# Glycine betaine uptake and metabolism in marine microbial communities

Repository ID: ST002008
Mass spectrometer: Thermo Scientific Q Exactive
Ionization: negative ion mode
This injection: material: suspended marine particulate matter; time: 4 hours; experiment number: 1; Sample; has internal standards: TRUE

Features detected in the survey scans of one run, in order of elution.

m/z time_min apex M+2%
172.0622 4.78 3.0e5 -
146.0715 4.78 3.0e5 -
122.0350 4.78 2.8e5 -
175.0619 4.78 2.8e5 -
190.0729 4.78 2.6e5 -
198.0782 4.78 2.3e5 -
189.0778 4.78 2.3e5 -
162.0667 4.78 2.2e5 -
162.0779 4.78 2.2e5 -
177.0776 4.78 2.1e5 -
185.0827 4.78 2.0e5 -
149.0460 4.78 1.9e5 -
96.0556 4.78 1.8e5 -
210.0784 4.78 1.7e5 -
121.0397 4.78 1.6e5 -
164.0346 4.78 1.6e5 -
119.0604 4.78 1.6e5 -
225.0894 4.78 1.6e5 -
158.0465 4.78 1.5e5 -
93.0083 4.78 1.5e5 -
336.3276 4.78 1.2e5 -
114.9351 4.80 5.5e5 -
92.0243 4.80 4.9e5 -
163.0618 4.80 4.0e5 -
136.0507 4.80 3.8e5 -
150.0665 4.80 3.4e5 -
110.0349 4.80 2.6e5 -
138.0664 4.80 2.6e5 -
124.0506 4.80 2.5e5 -
111.0553 4.80 2.4e5 -
95.0240 4.80 2.0e5 -
161.0461 4.80 1.2e5 -
112.9846 4.81 1.7e5 -
180.9575 4.83 1.1e5 -
125.0346 4.86 1.1e5 -
88.0029 4.87 9.2e4 -
102.0549 4.90 1.1e5 -
175.0619 4.94 1.7e5 -
74.9896 4.95 1.2e5 -
159.0669 4.97 3.3e5 -
61.0173 4.97 2.5e5 -
112.9982 4.98 1.6e5 -
114.9352 5.00 5.0e5 -
92.0243 5.01 6.2e5 -
68.0130 5.01 4.7e5 -
171.0669 5.01 4.4e5 -
111.0554 5.01 4.2e5 -
99.0188 5.01 4.2e5 -
148.0508 5.01 3.2e5 -
131.0354 5.01 3.1e5 -
107.0240 5.01 2.8e5 -
95.0240 5.01 2.2e5 -
189.0776 5.01 2.1e5 -
146.0715 5.01 1.9e5 -
198.0782 5.01 1.9e5 -
111.0190 5.01 1.5e5 -
213.0884 5.01 1.4e5 -
100.0393 5.01 1.3e5 -
161.0459 5.01 1.1e5 -
60.9566 5.05 3.6e5 -
227.9415 5.05 2.1e5 -
92.0494 5.05 1.4e5 -
123.9010 5.05 1.2e5 -
61.0045 5.06 3.2e5 -
112.9845 5.06 1.8e5 -
228.9318 5.08 2.2e5 -
227.2017 5.09 1.3e5 -
246.9302 5.09 1.0e5 -
122.9665 5.11 2.0e5 -
114.9352 5.12 5.1e5 -
131.0703 5.14 9.3e4 -
61.0359 5.16 4.0e5 -
180.0897 5.16 2.3e5 -
178.0805 5.17 1.7e5 -
102.0549 5.17 9.9e4 -
141.0004 5.22 8.6e4 -
180.0933 5.25 2.7e5 -
281.2485 5.25 9.3e4 -
194.9055 5.27 2.5e5 -
157.0116 5.27 1.1e5 -
227.9423 5.30 2.1e5 -
162.0778 5.30 1.4e5 -
186.0780 5.31 4.5e5 -
105.0447 5.31 4.4e5 -
133.0511 5.31 3.9e5 -
121.0509 5.31 3.8e5 -
159.0669 5.31 3.7e5 -
131.0354 5.31 3.7e5 -
147.0668 5.31 3.6e5 -
111.0554 5.31 3.6e5 -
261.0966 5.31 3.3e5 -
138.0663 5.31 3.0e5 -
124.0506 5.31 2.5e5 -
107.0240 5.31 2.4e5 -
177.0776 5.31 2.3e5 -
175.0620 5.31 2.1e5 -
173.0825 5.31 1.7e5 -
189.0776 5.31 1.3e5 -
114.9352 5.33 5.6e5 -
92.0495 5.39 1.4e5 -
72.9919 5.39 1.2e5 -
169.0977 5.39 8.0e4 -
68.0130 5.40 5.2e5 -
145.0511 5.40 5.0e5 -
82.0287 5.40 4.9e5 -
92.0243 5.40 4.7e5 -
65.0134 5.40 4.5e5 -
99.0189 5.40 3.5e5 -
110.0349 5.40 3.2e5 -
134.0351 5.40 3.0e5 -
148.0508 5.40 2.4e5 -
65.9973 5.40 2.3e5 -
122.0350 5.40 1.9e5 -
108.0193 5.40 1.7e5 -
129.0912 5.40 1.3e5 -
134.0714 5.40 1.0e5 -
133.0510 5.42 2.2e5 -
100.0393 5.42 1.5e5 -
96.0557 5.42 1.3e5 -
135.0435 5.42 9.2e4 -
560.8762 5.43 1.5e5 -
61.0171 5.45 4.8e5 -
137.9396 5.45 1.0e5 -
60.9474 5.46 4.4e5 -
114.0186 5.46 2.1e5 -
325.1848 5.46 1.2e5 -
61.0028 5.48 5.1e5 -
199.0365 5.48 1.7e5 -
141.0005 5.48 8.8e4 -
134.0463 5.50 5.1e5 -
88.0029 5.51 1.3e5 -
205.1595 5.56 2.6e5 -
115.0390 5.56 1.2e5 -
112.9846 5.56 1.1e5 -
281.2487 5.57 1.1e5 -
188.9389 5.59 2.3e5 -
183.9738 5.59 2.0e5 -
114.9352 5.61 6.3e5 -
74.9927 5.61 1.9e5 -
63.9995 5.61 1.4e5 -
180.9574 5.67 9.2e4 -
60.8695 5.70 6.0e5 -
146.0715 5.70 1.3e5 -
122.9665 5.72 1.6e5 -
311.1691 5.72 1.5e5 -
325.1847 5.72 1.2e5 -
227.2015 5.73 1.4e5 -
100.0393 5.73 1.2e5 -
80.9156 5.75 1.2e5 -
100.0029 5.75 1.0e5 -
92.0243 5.79 5.9e5 -
81.0446 5.79 4.4e5 -
107.0240 5.79 2.0e5 -
175.0620 5.79 1.7e5 -
311.1692 5.81 1.5e5 -
95.9790 5.81 1.1e5 -
384.2266 5.81 1.1e5 -
336.3274 5.82 1.4e5 -
90.9703 5.84 1.1e5 -
165.0186 5.87 2.9e5 -
76.9688 5.87 2.7e5 -
172.0068 5.89 4.4e5 -
80.9156 5.90 9.0e4 -
227.9384 5.92 2.1e5 -
92.0495 5.92 1.5e5 -
121.0509 5.95 6.9e5 -
130.0401 5.95 6.8e5 -
136.0507 5.95 6.4e5 -
148.0508 5.95 6.1e5 -
150.0665 5.95 6.0e5 -
133.0511 5.95 5.6e5 -
123.0554 5.95 5.6e5 -
186.0780 5.95 5.2e5 -
68.0130 5.95 5.2e5 -
163.0618 5.95 5.2e5 -
171.0670 5.95 5.2e5 -
134.0351 5.95 5.0e5 -
131.0355 5.95 4.9e5 -
124.0507 5.95 4.7e5 -
118.0400 5.95 4.6e5 -
122.0350 5.95 4.6e5 -
138.0664 5.95 4.3e5 -
159.0669 5.95 4.3e5 -
111.0553 5.95 4.2e5 -
157.0512 5.95 4.1e5 -
147.0668 5.95 4.0e5 -
110.0349 5.95 3.8e5 -
173.0826 5.95 3.8e5 -
95.0240 5.95 3.7e5 -
61.0270 5.95 3.6e5 -
99.0189 5.95 3.5e5 -
162.0666 5.95 3.0e5 -
108.0556 5.95 2.4e5 -
227.9350 5.95 2.4e5 -
135.0657 5.95 2.3e5 -
172.0622 5.95 2.1e5 -
111.0189 5.95 1.7e5 -
325.1848 5.96 1.6e5 -
239.1402 5.99 1.1e5 -
121.0509 6.01 4.8e5 -
